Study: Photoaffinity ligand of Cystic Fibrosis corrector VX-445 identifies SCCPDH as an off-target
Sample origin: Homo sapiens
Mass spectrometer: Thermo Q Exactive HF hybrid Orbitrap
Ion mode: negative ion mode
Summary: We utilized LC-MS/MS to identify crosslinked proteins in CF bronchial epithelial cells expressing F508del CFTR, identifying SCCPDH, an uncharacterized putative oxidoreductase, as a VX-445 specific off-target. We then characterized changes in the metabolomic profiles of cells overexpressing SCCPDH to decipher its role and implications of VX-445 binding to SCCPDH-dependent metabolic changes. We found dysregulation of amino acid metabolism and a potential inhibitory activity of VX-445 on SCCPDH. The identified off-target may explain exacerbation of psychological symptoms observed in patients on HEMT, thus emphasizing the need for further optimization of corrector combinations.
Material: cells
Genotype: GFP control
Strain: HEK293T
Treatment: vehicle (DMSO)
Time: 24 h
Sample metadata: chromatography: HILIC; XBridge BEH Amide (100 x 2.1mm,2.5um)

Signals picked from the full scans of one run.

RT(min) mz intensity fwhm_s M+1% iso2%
7.05 231.931 5.4e5 7 5 3
7.05 130.050 3.2e5 6 6 -
7.06 110.984 1.8e6 4 1 -
7.06 349.084 2.7e5 4 11 5
7.06 78.959 1.3e6 3 - -
7.08 222.978 5.4e5 3 3 -
7.08 320.062 3.0e5 6 12 -
7.19 112.985 3.1e5 8 - -
7.24 118.050 5.2e5 1 - -
7.26 118.050 1.8e6 1 - -
7.27 118.050 3.5e6 1 - -
7.29 133.013 7.4e5 2 - -
7.30 118.050 8.9e6 2 - -
7.30 133.013 8.4e5 2 - -
7.31 259.091 9.0e5 8 9 -
7.31 231.931 3.9e5 8 - -
7.32 74.025 7.2e5 3 2 -
7.33 118.050 1.1e7 2 5 -
7.33 258.979 5.2e5 7 6 3
7.33 133.013 9.8e5 4 - -
7.33 89.024 4.0e5 10 - -
7.33 135.029 2.9e5 4 - -
7.34 160.061 2.6e5 2 - -
7.37 118.050 6.4e6 1 - -
7.37 160.061 2.9e5 4 - -
7.37 118.050 5.0e6 1 - -
7.42 133.013 1.1e6 2 5 -
7.42 135.029 3.1e5 7 - -
7.44 112.985 3.4e5 11 - -
7.44 170.990 2.8e5 13 - -
7.44 231.931 4.5e5 4 - -
7.46 320.062 3.4e6 6 12 2
7.46 302.052 8.7e5 6 12 2
7.47 342.044 4.0e5 8 - -
7.65 89.024 3.3e5 3 - -
7.67 112.985 3.0e5 16 - -
7.71 145.061 9.0e5 1 - -
7.74 146.045 8.3e5 1 - -
7.74 133.013 4.9e5 2 - -
7.75 102.056 5.1e5 1 - -
7.76 145.061 2.9e6 3 5 -
7.76 133.013 5.6e5 2 5 2
7.76 145.061 2.7e6 2 - -
7.76 128.034 1.3e6 1 - -
7.77 96.969 2.8e5 3 - -
7.77 89.024 3.8e5 2 - -
7.78 102.056 1.7e6 2 7 -
7.78 128.035 2.2e6 1 - -
7.79 146.045 1.6e7 2 - -
7.80 138.984 3.0e5 2 4 -
7.80 337.063 2.7e5 7 15 -
7.81 102.056 2.7e6 4 5 -
7.81 146.045 2.1e7 4 6 1
7.81 128.034 2.9e6 2 6 1
7.81 147.048 1.3e6 2 14 1
7.82 315.081 6.8e5 6 12 2
7.82 133.013 5.1e5 2 - -
7.82 128.034 2.9e6 1 - -
7.82 102.056 2.6e6 1 5 -
7.82 168.990 2.9e5 9 - -
7.83 89.024 3.7e5 1 - -
7.83 96.969 3.2e5 6 - -
7.83 128.035 3.1e6 1 - -
7.84 138.984 3.0e5 3 - -
7.84 104.035 2.6e5 2 - -
7.85 128.035 2.2e6 2 - -
7.85 147.049 7.7e5 1 - -
7.86 245.043 2.6e6 5 7 2
7.87 102.056 1.2e6 2 - -
7.87 133.013 4.8e5 6 - -
7.87 147.049 4.6e5 2 - -
7.87 89.024 3.9e5 6 - -
7.88 146.045 8.3e6 3 - -
7.90 89.024 3.9e5 5 - -
7.93 146.045 1.5e6 2 - -
7.94 128.034 3.5e5 5 - -
7.94 131.045 2.4e5 2 - -
7.95 131.045 2.8e5 1 - -
7.96 242.080 2.8e5 5 8 -
7.96 302.101 8.9e5 5 10 1
8.02 112.985 3.0e5 22 - -
8.19 133.014 2.6e5 4 - -
8.20 171.006 1.6e6 3 - -
8.20 214.048 1.0e6 3 - -
8.22 133.013 2.7e5 2 - -
8.25 89.024 3.6e5 2 - -
8.27 613.161 9.6e5 5 21 8
8.27 133.013 4.5e5 3 - -
8.28 478.090 7.7e5 7 14 5
8.28 78.959 2.4e5 4 - -
8.29 203.067 3.8e5 1 - -
8.30 306.077 1.8e7 7 10 5
8.30 328.058 4.2e5 5 - -
8.30 179.055 3.1e6 2 - -
8.30 89.024 3.7e5 4 - -
8.30 191.019 3.5e5 3 9 -
8.31 171.006 2.4e6 5 4 1
8.31 133.013 6.3e5 2 - -
8.31 146.045 4.0e5 3 7 -
8.31 96.970 2.6e5 2 - -
8.31 203.067 7.2e5 3 - -
8.32 161.045 2.5e5 3 8 -
8.32 225.061 9.7e6 5 8 2
8.32 133.013 6.2e5 5 - -
8.32 320.062 4.4e5 6 15 -
8.33 393.072 7.5e5 3 12 5
8.33 653.141 6.2e5 4 22 -
8.33 78.959 2.8e5 3 - -
8.33 96.969 3.1e5 2 - -
8.33 215.032 3.4e5 4 7 34
8.33 112.985 3.0e5 5 - -
8.34 346.056 7.3e6 4 11 1
8.34 526.119 3.4e5 4 - -
8.34 89.024 4.0e5 17 - -
8.35 146.045 3.3e5 3 - -
8.36 229.011 3.5e5 3 6 -
8.36 693.120 2.5e5 4 23 5
8.38 112.985 2.7e5 4 - -
8.38 133.013 4.7e5 4 - -
8.44 323.029 1.6e6 7 11 2
8.45 132.029 5.9e5 2 5 -
8.50 133.013 3.1e5 7 - -
8.50 112.985 2.6e5 7 - -
8.50 228.064 2.6e5 4 7 -
8.51 96.969 5.3e5 2 - -
8.51 189.051 2.6e5 3 6 3
8.51 228.064 2.5e5 11 7 -
8.52 96.970 9.8e5 1 - -
8.53 194.946 2.4e5 1 - -
8.53 96.969 2.1e6 1 - -
8.53 78.959 7.7e5 1 - -
8.54 96.970 2.6e6 1 - -
8.54 96.970 3.0e6 1 - -
8.55 78.959 1.4e6 1 - -
8.58 96.970 6.5e6 1 - -
8.58 96.969 6.7e6 1 - -
8.58 78.959 2.7e6 1 - -
8.59 292.924 1.4e6 7 - -
8.60 78.959 2.7e6 1 - -
8.60 176.935 1.6e6 4 - -
8.60 194.946 2.6e6 4 - -
8.61 96.970 7.4e6 2 0 1
8.61 78.959 2.8e6 1 - -
8.61 390.900 4.5e5 7 - -
8.61 412.882 2.9e5 12 - -
8.62 96.970 6.8e6 2 - -
8.62 78.959 2.5e6 2 - -
8.64 96.969 5.7e6 1 - -
8.66 96.970 4.1e6 1 - -
8.67 347.040 3.7e5 6 11 2
8.67 96.969 4.6e6 5 - -
8.72 78.959 9.7e5 4 - -
8.72 411.021 2.4e5 6 9 6
8.73 313.044 4.4e5 6 9 2
8.76 96.970 1.5e6 2 - -
8.78 78.959 5.1e5 2 - -
8.81 96.970 1.3e6 3 - -
8.81 89.024 3.1e5 7 - -
8.82 89.024 3.0e5 2 - -
8.86 96.969 9.6e5 1 - -
8.87 96.969 9.1e5 4 - -
8.94 96.970 8.6e5 4 - -
8.98 78.959 3.1e5 3 - -
8.99 300.049 3.7e5 7 9 -
9.00 96.970 8.6e5 3 - -
9.04 307.115 4.0e5 5 12 -
9.06 89.024 3.3e5 11 - -
9.07 154.061 6.0e5 2 - -
9.07 78.959 3.5e5 7 - -
9.10 96.969 9.3e5 4 - -
9.11 154.061 9.6e5 4 7 -
9.11 133.013 2.5e5 4 - -
9.14 173.104 5.6e5 4 7 -
9.15 96.969 9.8e5 2 - -
9.15 78.959 3.7e5 4 - -
9.17 96.970 9.8e5 3 - -
9.26 322.045 2.5e5 7 10 -
9.28 96.969 9.3e5 2 - -
9.28 362.051 6.4e5 7 - -
9.30 191.019 2.4e5 8 - -
9.32 78.959 4.0e5 2 - -
9.32 96.969 1.1e6 3 - -
9.33 78.959 4.1e5 4 - -
9.34 259.022 5.3e5 24 7 -
9.34 154.061 2.8e5 8 - -
9.34 145.097 7.5e5 3 - -
9.35 96.969 1.1e6 1 - -
9.35 78.959 4.1e5 7 - -
9.35 89.024 3.3e5 11 - -
9.35 191.019 2.7e5 3 - -
9.35 133.013 3.5e5 4 5 -
9.36 96.970 1.1e6 3 - -
9.38 272.054 1.3e6 5 8 -
9.39 191.019 2.8e5 2 - -
9.40 96.969 1.0e6 3 - -
9.43 273.038 7.9e5 5 8 -
9.45 96.970 9.9e5 2 - -
9.46 96.970 9.6e5 2 - -
9.46 89.024 3.1e5 12 - -
9.51 96.970 9.7e5 3 - -
9.58 96.970 9.4e5 2 - -
9.63 96.969 8.6e5 1 - -
9.65 96.970 9.4e5 2 - -
9.70 96.970 9.4e5 3 - -
9.72 96.969 8.8e5 1 - -
9.74 96.969 9.5e5 1 - -
9.75 96.970 9.2e5 2 - -
9.76 78.959 3.4e5 5 - -
9.77 96.970 9.2e5 2 - -
9.77 89.024 2.9e5 15 - -
9.84 96.970 9.1e5 4 - -
9.87 259.022 4.1e5 11 - -
9.90 96.970 9.0e5 1 - -
9.90 191.019 2.6e5 8 - -
9.92 89.024 3.0e5 6 - -
9.93 191.019 3.4e5 2 - -
9.93 96.969 8.7e5 2 - -
9.97 662.103 2.0e6 6 24 5
9.97 540.054 2.9e5 6 15 4
9.98 96.970 8.3e5 2 - -
9.98 760.080 2.5e5 6 - -
9.99 89.024 3.0e5 6 - -
10.02 221.060 2.7e6 2 - -
10.02 191.019 4.5e5 1 - -
10.03 319.037 3.9e5 6 - -
10.04 221.060 3.1e6 3 8 1
10.06 191.019 4.4e5 1 - -
10.06 259.022 4.0e5 7 - -
10.07 96.969 8.1e5 2 - -
10.08 333.059 1.8e6 5 10 2
10.09 89.024 3.0e5 8 - -
10.17 78.959 2.8e5 4 - -
10.17 191.019 2.6e5 2 - -
10.19 96.969 7.7e5 1 - -
10.22 96.969 7.7e5 1 - -
10.22 174.955 2.4e5 30 - -
10.23 96.970 7.8e5 1 - -
10.24 96.969 7.2e5 1 - -
10.26 96.970 7.5e5 2 - -
10.29 89.024 2.6e5 2 - -
10.29 613.141 2.5e5 4 21 5
10.30 158.978 2.7e5 5 - -
10.33 130.983 2.9e5 1 - -
10.33 174.955 2.5e5 2 4 1
10.34 96.960 3.4e5 1 - -
10.34 114.988 2.7e5 2 - -
10.35 89.024 2.8e5 6 - -
10.36 174.955 2.5e5 4 - -
10.37 114.988 5.2e5 1 - -
10.37 96.960 2.6e6 1 - -
10.37 158.978 8.0e6 1 12 14
10.37 164.934 4.0e5 1 12 4
10.38 130.983 7.9e5 3 - -
10.39 96.960 5.3e6 1 0 5
10.39 272.959 1.5e6 7 23 3
10.40 674.050 4.0e5 5 32 13
10.40 606.075 3.8e6 6 18 5
10.40 114.988 7.3e5 5 15 -
10.41 158.978 8.7e6 3 14 15
10.41 274.957 4.1e5 7 3 -
10.41 96.960 5.8e6 3 - -
10.41 130.983 8.1e5 4 - -
10.41 164.934 6.7e5 4 12 14
10.42 96.960 5.9e6 2 - -
10.42 98.956 2.8e5 3 - -
10.43 96.960 5.5e6 3 - -
10.44 164.934 3.9e5 2 - -
10.50 96.969 5.8e5 6 - -
10.55 96.969 5.8e5 1 - -
10.55 174.955 2.5e5 3 - -
10.58 96.970 5.9e5 1 - -
10.58 259.022 2.4e5 7 - -
10.62 96.970 6.4e5 2 - -
10.66 158.978 3.0e5 4 - -
10.70 96.969 6.3e5 2 - -
10.70 174.956 3.3e5 9 - -
10.73 89.024 2.6e5 32 - -
10.74 565.048 1.2e6 7 18 -
10.75 191.019 3.3e5 6 - -
10.76 96.969 6.5e5 2 - -
10.78 191.019 3.4e5 2 - -
10.81 174.955 3.7e5 7 - -
10.91 96.970 6.2e5 5 - -
10.93 191.019 3.7e5 8 7 -
10.95 174.955 4.9e5 8 - -
10.95 191.019 3.9e5 1 - -
10.97 611.146 3.3e5 6 22 8
10.97 191.019 4.2e5 1 - -
10.98 426.022 2.9e5 51 10 -
10.98 174.955 5.3e5 2 - -
10.99 89.024 2.5e5 9 - -
11.00 96.970 5.9e5 3 - -
11.03 96.969 5.9e5 2 - -
11.03 174.955 6.2e5 3 - -
11.06 96.970 5.7e5 1 - -
11.09 174.955 3.3e6 2 - -
11.11 146.961 4.1e5 2 3 -
11.13 146.960 4.7e5 3 - -
11.14 174.955 4.8e6 4 - -
11.14 304.914 3.5e5 8 - -
11.23 146.960 2.6e5 2 - -
11.25 96.969 4.8e5 1 - -
11.26 96.970 5.2e5 2 - -
11.28 96.969 4.8e5 1 - -
11.31 96.970 5.1e5 2 - -
11.34 96.969 5.3e5 3 - -
11.37 96.969 5.3e5 2 - -
11.39 174.955 1.4e6 1 - -
11.40 579.028 3.5e5 6 16 -
11.41 96.970 5.2e5 2 - -
11.42 96.969 5.1e5 1 - -
11.43 174.955 1.3e6 3 - -
11.45 174.955 1.2e6 6 - -
11.46 96.970 5.2e5 2 - -
11.48 96.970 5.0e5 2 - -
11.53 96.970 4.8e5 2 - -
11.54 174.955 1.1e6 3 - -
11.60 174.955 9.9e5 10 - -
11.69 96.969 5.2e5 2 - -
11.72 96.969 5.0e5 3 - -
11.75 174.955 8.2e5 8 - -
11.79 96.970 4.7e5 1 - -
11.83 96.969 5.0e5 1 - -
11.87 96.970 5.1e5 2 - -
11.89 174.956 7.0e5 3 - -
11.89 191.019 2.4e5 4 - -
11.91 96.970 5.0e5 4 - -
11.97 174.956 6.4e5 6 - -
11.98 96.970 4.6e5 1 - -
11.98 191.019 2.4e5 2 - -
11.98 96.970 5.0e5 3 - -
12.02 96.970 4.8e5 3 - -
12.04 191.019 2.5e5 2 - -
12.07 174.956 6.0e5 2 - -
12.07 191.019 2.6e5 5 - -
12.07 96.969 4.7e5 2 - -
12.09 96.970 4.3e5 1 - -
12.10 96.970 4.7e5 2 - -
12.11 174.956 5.8e5 6 - -
12.14 96.969 4.7e5 2 - -
12.17 96.970 4.5e5 2 - -
12.18 96.969 4.5e5 4 - -
12.19 191.019 2.6e5 2 - -
12.19 89.024 2.4e5 10 - -
12.22 174.956 5.2e5 7 - -
12.30 191.019 2.8e5 3 - -
12.32 96.970 4.5e5 2 - -
12.36 174.956 4.8e5 5 - -
12.36 191.019 2.9e5 3 - -
12.39 96.970 4.1e5 1 - -
12.40 96.969 4.6e5 4 - -
12.41 174.955 4.5e5 3 - -
12.42 191.019 2.9e5 3 - -
12.45 174.955 4.6e5 1 - -
12.47 174.956 4.5e5 3 - -
12.48 96.970 4.5e5 2 - -
12.49 191.019 3.0e5 5 - -
12.51 96.970 4.2e5 2 - -
12.55 191.019 3.1e5 2 - -
12.56 96.969 4.4e5 3 - -
12.58 96.969 4.4e5 1 - -
12.58 191.019 3.0e5 2 - -
12.59 96.970 4.3e5 2 - -
12.62 174.955 4.5e5 8 - -
12.62 191.019 3.1e5 4 - -
12.63 96.970 4.7e5 3 - -
12.67 96.970 4.4e5 2 - -
12.67 174.956 4.1e5 5 - -
12.68 191.019 3.0e5 3 - -
12.70 96.969 4.2e5 1 - -
12.73 191.019 3.0e5 5 - -
12.73 174.955 4.0e5 4 - -
12.74 96.969 4.4e5 3 - -
12.75 96.970 4.2e5 2 - -
12.79 96.969 4.3e5 3 - -
12.79 191.019 3.1e5 2 - -
12.87 96.970 4.3e5 7 - -
12.87 174.956 3.8e5 6 - -
12.87 191.019 3.0e5 4 - -
12.96 174.955 3.6e5 2 - -
12.97 96.970 4.3e5 2 - -
12.99 191.019 3.1e5 4 - -
13.05 96.970 4.3e5 8 - -
13.07 191.019 3.1e5 2 - -
13.08 174.956 3.7e5 9 - -
13.11 191.019 3.1e5 2 - -
13.12 191.019 3.1e5 2 - -
13.18 191.019 3.0e5 3 - -
13.18 96.969 4.2e5 6 - -
13.22 191.019 3.1e5 4 - -
13.28 191.019 3.1e5 1 - -
13.29 174.955 3.4e5 8 - -
13.30 96.969 4.1e5 2 - -
13.33 191.019 3.1e5 4 - -
13.34 96.970 4.1e5 6 - -
13.37 174.956 3.2e5 1 - -
13.40 174.956 3.3e5 2 - -
13.40 96.970 3.9e5 1 - -
13.42 174.956 3.3e5 2 - -
13.43 96.970 3.7e5 1 - -
